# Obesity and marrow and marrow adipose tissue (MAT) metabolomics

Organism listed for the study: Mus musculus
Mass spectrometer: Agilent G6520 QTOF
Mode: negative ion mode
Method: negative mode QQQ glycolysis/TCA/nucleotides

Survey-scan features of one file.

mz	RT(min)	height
274.052	0.62	6.4e2
388.131	0.62	4.9e2
329.091	0.62	3.9e2
265.148	0.62	3.7e2
621.323	0.64	8.4e2
325.184	0.64	5.2e2
421.225	0.64	5.1e2
174.956	0.64	4.8e2
198.957	0.64	4.0e2
327.018	0.65	6.6e2
227.203	0.67	5.8e2
346.879	0.67	5.4e2
293.893	0.67	5.1e2
119.033	0.67	4.9e2
501.261	0.67	4.8e2
285.103	0.67	4.1e2
164.837	0.70	7.0e2
486.259	0.70	3.6e2
470.257	0.72	5.2e2
171.138	0.72	5.2e2
488.276	0.72	5.0e2
241.217	0.75	5.3e2
489.284	0.77	4.5e2
356.996	0.77	3.5e2
294.889	0.79	4.5e2
330.975	0.79	4.1e2
352.858	0.79	4.0e2
501.268	0.82	4.2e2
341.031	0.84	3.9e2
396.869	0.85	5.8e2
421.230	0.85	4.8e2
257.931	0.87	4.9e2
119.032	0.89	4.9e2
503.275	0.90	5.3e2
174.959	0.90	4.9e2
290.908	0.94	4.9e2
330.978	0.95	4.8e2
289.910	0.97	6.1e2
489.276	0.99	4.4e2
279.232	1.00	7.8e2
